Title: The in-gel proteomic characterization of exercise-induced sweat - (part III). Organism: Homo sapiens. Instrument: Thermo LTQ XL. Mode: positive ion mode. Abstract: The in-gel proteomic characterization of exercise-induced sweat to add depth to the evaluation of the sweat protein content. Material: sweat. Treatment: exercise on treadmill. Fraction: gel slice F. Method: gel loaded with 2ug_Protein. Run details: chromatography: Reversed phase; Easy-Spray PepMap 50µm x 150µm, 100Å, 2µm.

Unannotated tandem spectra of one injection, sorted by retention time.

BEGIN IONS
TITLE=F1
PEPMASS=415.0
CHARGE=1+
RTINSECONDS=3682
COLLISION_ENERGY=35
327.0 999
344.8 123
396.9 104
399.1 40
END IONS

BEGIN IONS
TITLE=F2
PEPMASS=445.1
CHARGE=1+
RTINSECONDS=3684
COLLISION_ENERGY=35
429.1 999
341.0 176
427.1 141
426.5 76
END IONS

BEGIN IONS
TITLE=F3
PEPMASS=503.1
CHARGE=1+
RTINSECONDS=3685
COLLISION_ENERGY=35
281.1 999
415.1 244
341.0 95
221.1 81
485.0 77
298.9 60
484.2 40
456.9 40
END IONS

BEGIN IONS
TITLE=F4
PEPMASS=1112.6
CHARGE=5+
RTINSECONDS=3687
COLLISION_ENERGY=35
1282.2 999
1202.0 778
1053.7 671
1196.4 632
1225.1 591
1343.7 524
1172.1 520
1213.4 497
1335.7 494
959.1 486
1094.3 467
1092.8 450
1438.2 435
1338.2 426
1259.2 401
1298.3 369
1283.5 336
938.9 321
952.0 320
1253.1 313
1254.0 307
1202.9 303
END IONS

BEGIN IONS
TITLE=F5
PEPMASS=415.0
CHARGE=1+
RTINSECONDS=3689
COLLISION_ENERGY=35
327.0 999
344.7 98
397.0 50
396.2 43
END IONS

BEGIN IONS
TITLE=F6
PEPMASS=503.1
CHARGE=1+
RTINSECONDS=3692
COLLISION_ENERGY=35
281.0 999
415.0 286
484.7 171
221.1 106
341.1 100
298.7 98
461.9 56
END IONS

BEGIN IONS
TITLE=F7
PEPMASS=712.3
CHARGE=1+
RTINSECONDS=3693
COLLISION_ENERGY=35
542.3 999
526.3 225
543.4 133
693.8 88
527.4 74
END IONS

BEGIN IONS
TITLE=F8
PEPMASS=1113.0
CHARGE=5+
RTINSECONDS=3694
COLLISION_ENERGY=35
1171.9 999
1220.7 813
1053.3 808
1282.4 798
1225.6 726
1343.4 665
932.6 642
951.1 564
1281.5 541
1438.2 539
1197.1 524
1158.0 521
1319.9 504
1008.8 501
953.4 492
1201.9 471
1480.8 460
1092.7 453
1224.8 438
959.3 424
1330.8 414
878.6 411
END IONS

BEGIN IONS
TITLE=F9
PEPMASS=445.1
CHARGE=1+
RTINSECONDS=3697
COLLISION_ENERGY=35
429.1 999
341.1 216
426.9 118
END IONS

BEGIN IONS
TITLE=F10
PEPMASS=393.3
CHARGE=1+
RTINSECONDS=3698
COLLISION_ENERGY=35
374.9 999
375.9 256
351.9 249
347.1 128
281.2 107
348.0 102
349.1 89
331.1 78
322.2 78
333.7 73
353.0 71
356.9 69
334.3 67
369.4 67
351.0 61
365.1 61
384.1 59
358.0 53
349.9 48
290.0 44
325.2 42
219.1 40
END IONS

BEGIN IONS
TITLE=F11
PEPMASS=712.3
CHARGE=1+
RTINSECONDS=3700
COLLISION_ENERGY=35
542.4 999
526.3 274
541.8 205
543.4 144
693.6 140
527.4 79
694.3 52
652.9 47
END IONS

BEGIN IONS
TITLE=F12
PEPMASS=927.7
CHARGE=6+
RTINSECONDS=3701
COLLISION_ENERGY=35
965.0 999
909.1 955
1012.9 819
1005.7 747
1014.2 641
860.5 636
1132.3 457
899.7 416
1130.1 413
1169.0 391
1201.5 361
1538.8 347
1104.0 320
1280.3 299
881.0 286
1229.4 268
867.5 259
1061.2 259
691.1 240
890.8 236
1233.0 233
1053.8 230
END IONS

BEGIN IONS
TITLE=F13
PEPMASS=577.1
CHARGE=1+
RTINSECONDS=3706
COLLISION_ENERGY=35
559.0 999
355.2 473
281.1 442
221.1 358
531.0 198
267.1 185
517.1 179
557.1 177
559.7 154
548.7 145
415.1 118
488.7 109
532.9 109
518.0 79
551.7 77
535.9 70
541.0 65
489.4 63
519.6 54
502.5 54
430.0 53
533.8 51
END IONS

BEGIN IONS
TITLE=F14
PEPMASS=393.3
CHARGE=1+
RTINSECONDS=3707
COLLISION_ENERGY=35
374.9 999
352.1 376
375.9 344
356.9 97
281.1 72
384.0 70
373.0 69
347.0 68
349.0 61
322.6 56
333.1 54
158.9 50
364.4 47
334.0 45
335.1 42
END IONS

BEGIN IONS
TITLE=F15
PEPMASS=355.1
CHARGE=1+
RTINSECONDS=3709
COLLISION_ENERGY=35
267.0 999
285.0 135
END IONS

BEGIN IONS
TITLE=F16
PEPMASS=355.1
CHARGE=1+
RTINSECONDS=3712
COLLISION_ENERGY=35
267.0 999
284.9 147
END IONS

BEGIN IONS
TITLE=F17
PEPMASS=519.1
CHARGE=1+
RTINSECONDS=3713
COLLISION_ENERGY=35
281.1 999
501.0 759
503.0 509
459.9 177
459.2 149
500.3 148
477.7 124
472.8 116
482.8 104
518.9 87
491.8 53
474.1 51
498.5 45
460.6 44
423.3 41
425.0 41
433.9 41
END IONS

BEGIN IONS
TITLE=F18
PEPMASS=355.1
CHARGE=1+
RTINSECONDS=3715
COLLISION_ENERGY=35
267.0 999
285.1 120
339.1 44
END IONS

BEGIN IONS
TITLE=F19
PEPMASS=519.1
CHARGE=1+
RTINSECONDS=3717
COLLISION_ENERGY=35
281.0 999
501.0 915
503.0 521
472.8 357
500.3 354
502.0 263
518.9 175
477.7 125
495.3 114
450.7 104
459.3 99
483.0 81
341.0 77
475.2 74
437.7 72
431.2 72
460.0 65
421.0 65
415.2 63
298.9 60
433.0 60
482.1 59
END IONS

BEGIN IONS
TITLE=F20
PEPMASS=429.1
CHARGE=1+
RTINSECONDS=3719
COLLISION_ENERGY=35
341.0 999
358.7 94
411.0 80
319.0 59
END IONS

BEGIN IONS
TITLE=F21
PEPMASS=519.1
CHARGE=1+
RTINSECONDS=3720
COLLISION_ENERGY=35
500.7 999
281.1 725
503.0 297
477.7 269
499.1 238
501.7 185
460.1 156
473.0 142
425.0 124
518.8 123
481.2 85
298.8 79
484.2 73
482.8 71
405.0 65
413.0 62
475.3 62
341.1 56
452.3 49
436.5 48
422.9 47
472.2 47
END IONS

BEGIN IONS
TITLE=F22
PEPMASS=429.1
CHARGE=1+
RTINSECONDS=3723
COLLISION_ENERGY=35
341.1 999
358.8 90
410.9 83
318.9 57
END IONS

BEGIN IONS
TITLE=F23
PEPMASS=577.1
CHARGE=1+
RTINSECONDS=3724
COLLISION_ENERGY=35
559.0 999
355.0 610
221.1 496
530.8 454
415.1 302
281.1 271
540.9 213
559.9 202
517.9 178
557.0 169
556.3 139
519.3 134
267.1 122
538.7 117
558.0 105
535.8 102
532.5 100
505.1 80
533.8 75
497.0 74
489.1 70
265.1 65
END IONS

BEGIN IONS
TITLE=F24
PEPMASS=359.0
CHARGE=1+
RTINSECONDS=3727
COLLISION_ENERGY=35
341.0 999
270.1 217
269.0 146
271.2 93
268.0 74
327.1 68
359.0 52
342.0 44
END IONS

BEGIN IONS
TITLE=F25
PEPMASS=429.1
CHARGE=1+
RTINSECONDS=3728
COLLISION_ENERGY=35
341.0 999
358.6 99
411.0 73
318.8 51
END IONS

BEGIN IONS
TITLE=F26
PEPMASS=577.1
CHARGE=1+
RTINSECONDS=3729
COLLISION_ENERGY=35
558.8 999
355.0 519
221.1 495
415.1 410
540.7 390
281.0 356
489.1 239
530.8 224
517.6 184
490.9 122
514.6 100
548.7 97
568.5 93
556.4 90
401.0 89
249.1 87
532.7 71
559.8 69
538.8 68
493.1 66
448.9 61
534.5 60
END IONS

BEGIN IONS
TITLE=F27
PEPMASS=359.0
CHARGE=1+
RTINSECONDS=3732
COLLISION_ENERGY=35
341.0 999
270.1 187
271.1 104
327.1 94
269.2 89
358.7 76
317.8 62
268.4 52
341.9 43
343.1 43
END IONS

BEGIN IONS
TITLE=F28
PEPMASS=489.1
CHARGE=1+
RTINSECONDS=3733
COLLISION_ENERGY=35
401.0 999
471.0 245
443.0 63
453.1 56
END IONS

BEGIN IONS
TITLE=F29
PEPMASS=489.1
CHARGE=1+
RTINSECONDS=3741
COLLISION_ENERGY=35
401.0 999
470.7 148
442.9 51
452.9 44
471.6 42
417.6 41
END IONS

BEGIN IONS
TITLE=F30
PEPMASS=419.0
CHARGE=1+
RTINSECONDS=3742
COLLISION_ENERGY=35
401.2 999
400.6 697
330.0 386
403.0 298
329.1 160
331.1 128
382.9 106
419.0 93
328.2 68
365.0 62
372.8 59
378.0 44
335.1 43
END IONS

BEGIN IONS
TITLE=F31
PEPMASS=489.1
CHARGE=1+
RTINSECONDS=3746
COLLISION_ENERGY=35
401.0 999
470.6 166
471.4 55
453.1 51
END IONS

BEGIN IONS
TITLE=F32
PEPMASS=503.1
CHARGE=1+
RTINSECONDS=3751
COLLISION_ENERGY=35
281.1 999
415.0 260
341.1 98
484.8 96
221.1 73
298.5 57
265.0 42
END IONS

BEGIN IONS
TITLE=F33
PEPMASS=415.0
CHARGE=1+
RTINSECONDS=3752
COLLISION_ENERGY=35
327.0 999
396.8 100
344.5 78
399.1 49
END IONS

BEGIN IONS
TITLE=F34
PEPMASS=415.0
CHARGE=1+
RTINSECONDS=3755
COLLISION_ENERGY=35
327.0 999
344.9 108
396.8 104
END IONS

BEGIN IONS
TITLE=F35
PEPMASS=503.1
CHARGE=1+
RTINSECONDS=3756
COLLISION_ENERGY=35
281.1 999
415.0 252
341.1 119
484.9 104
221.1 65
299.0 56
END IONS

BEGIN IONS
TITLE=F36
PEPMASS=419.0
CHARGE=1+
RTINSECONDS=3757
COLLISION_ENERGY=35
401.0 999
330.0 272
402.9 204
329.0 156
400.3 155
382.7 124
331.1 103
418.6 82
401.8 66
END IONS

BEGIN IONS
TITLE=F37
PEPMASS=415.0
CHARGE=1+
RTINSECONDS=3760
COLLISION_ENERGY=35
327.0 999
344.8 104
396.8 97
399.0 44
END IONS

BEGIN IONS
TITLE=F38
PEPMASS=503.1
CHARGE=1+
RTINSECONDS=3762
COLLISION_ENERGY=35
281.0 999
415.3 241
341.0 117
485.0 101
298.5 73
221.0 59
484.3 41
END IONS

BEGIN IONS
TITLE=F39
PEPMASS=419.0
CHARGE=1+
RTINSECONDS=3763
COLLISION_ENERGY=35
401.0 999
403.1 238
330.2 155
329.3 125
331.1 94
372.9 77
400.1 72
382.9 67
328.1 64
402.2 60
418.8 50
END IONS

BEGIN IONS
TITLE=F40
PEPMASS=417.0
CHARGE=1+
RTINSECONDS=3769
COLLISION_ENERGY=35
400.9 999
330.2 189
329.1 182
403.1 118
331.0 80
401.8 56
328.1 51
END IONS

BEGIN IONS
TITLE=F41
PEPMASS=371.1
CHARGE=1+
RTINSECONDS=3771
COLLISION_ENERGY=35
355.0 999
352.9 125
END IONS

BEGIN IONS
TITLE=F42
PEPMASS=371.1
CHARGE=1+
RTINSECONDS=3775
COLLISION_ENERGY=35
355.0 999
352.8 130
END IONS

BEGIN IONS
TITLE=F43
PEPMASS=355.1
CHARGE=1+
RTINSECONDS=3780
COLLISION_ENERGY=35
266.9 999
285.0 124
339.0 40
END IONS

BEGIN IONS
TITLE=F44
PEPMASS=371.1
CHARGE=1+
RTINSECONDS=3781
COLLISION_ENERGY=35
355.1 999
352.9 142
END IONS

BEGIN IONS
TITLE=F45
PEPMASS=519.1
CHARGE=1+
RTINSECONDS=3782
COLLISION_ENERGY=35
281.2 999
500.8 664
503.0 653
501.8 195
472.8 136
482.1 86
298.8 81
405.0 66
415.1 64
486.8 48
491.5 47
341.1 43
477.8 43
423.0 41
END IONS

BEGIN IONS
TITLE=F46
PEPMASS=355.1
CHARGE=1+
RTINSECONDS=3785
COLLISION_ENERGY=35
267.0 999
284.9 150
END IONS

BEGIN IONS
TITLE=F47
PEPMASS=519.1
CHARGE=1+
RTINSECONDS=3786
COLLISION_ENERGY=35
281.0 999
500.7 728
503.0 453
501.8 252
472.9 112
519.0 108
415.1 75
482.8 70
298.8 57
475.1 45
486.7 43
END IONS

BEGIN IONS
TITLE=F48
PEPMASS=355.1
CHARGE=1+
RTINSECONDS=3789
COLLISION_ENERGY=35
267.0 999
284.9 139
339.0 48
END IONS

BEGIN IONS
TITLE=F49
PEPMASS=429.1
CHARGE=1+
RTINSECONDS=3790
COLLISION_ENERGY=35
341.0 999
358.7 106
410.8 72
319.0 54
END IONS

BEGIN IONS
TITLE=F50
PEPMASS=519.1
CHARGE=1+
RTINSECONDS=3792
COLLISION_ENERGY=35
281.2 999
500.9 753
503.1 607
518.9 157
502.0 154
472.7 151
298.6 135
483.3 92
498.7 75
480.8 69
451.9 58
415.1 58
267.1 51
490.7 50
405.0 47
471.6 46
495.8 43
END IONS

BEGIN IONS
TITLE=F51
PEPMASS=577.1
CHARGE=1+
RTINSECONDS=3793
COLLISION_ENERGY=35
355.0 999
559.0 674
221.0 621
281.1 557
558.4 359
415.0 315
489.2 296
559.8 206
267.2 204
556.9 161
544.5 152
530.9 127
538.8 104
341.2 101
462.9 100
265.1 99
541.7 91
285.2 90
514.0 75
550.8 71
401.0 65
532.3 60
END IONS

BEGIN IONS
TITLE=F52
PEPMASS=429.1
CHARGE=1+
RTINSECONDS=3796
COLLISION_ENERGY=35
341.0 999
410.8 58
358.2 57
319.0 57
358.9 46
END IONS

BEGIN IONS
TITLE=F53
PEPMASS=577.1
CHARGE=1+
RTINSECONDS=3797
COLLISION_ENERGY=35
355.1 999
558.8 944
221.2 641
281.2 579
415.2 549
559.7 324
489.1 285
540.7 284
530.9 213
267.2 171
265.0 136
522.5 101
298.6 85
561.2 79
533.5 73
518.7 71
513.8 69
502.2 64
536.0 62
485.1 59
428.0 54
490.9 50
END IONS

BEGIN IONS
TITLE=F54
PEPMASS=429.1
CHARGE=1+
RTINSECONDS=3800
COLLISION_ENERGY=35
341.0 999
358.5 95
318.9 55
410.8 53
END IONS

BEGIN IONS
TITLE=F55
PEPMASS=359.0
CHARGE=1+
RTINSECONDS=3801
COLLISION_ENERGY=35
340.9 999
270.0 195
269.1 150
358.7 116
267.9 95
326.9 81
271.0 79
341.9 67
343.1 60
287.9 51
END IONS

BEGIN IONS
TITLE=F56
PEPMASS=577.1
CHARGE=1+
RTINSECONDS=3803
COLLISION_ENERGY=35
558.8 999
221.2 923
355.1 564
281.1 506
489.1 431
415.3 386
541.0 340
530.9 248
267.0 195
544.9 159
509.3 144
264.9 142
267.7 129
500.5 121
401.2 104
462.8 101
509.9 90
327.4 90
540.1 86
414.6 82
531.9 81
249.2 80
END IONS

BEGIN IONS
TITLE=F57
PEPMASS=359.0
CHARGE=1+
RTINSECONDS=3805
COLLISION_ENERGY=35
341.0 999
270.0 199
269.1 178
271.0 104
358.8 86
326.9 81
268.0 70
341.8 46
END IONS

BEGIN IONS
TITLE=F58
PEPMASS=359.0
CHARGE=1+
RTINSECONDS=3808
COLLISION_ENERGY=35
340.9 999
270.0 232
268.9 150
358.8 114
270.9 96
327.1 67
341.9 67
268.0 57
288.0 53
END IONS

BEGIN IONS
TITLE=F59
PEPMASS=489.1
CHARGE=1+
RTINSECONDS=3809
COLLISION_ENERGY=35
401.1 999
470.8 227
471.6 49
END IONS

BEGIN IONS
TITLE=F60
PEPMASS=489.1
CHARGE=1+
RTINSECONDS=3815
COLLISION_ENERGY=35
401.2 999
470.9 238
400.5 124
471.9 51
END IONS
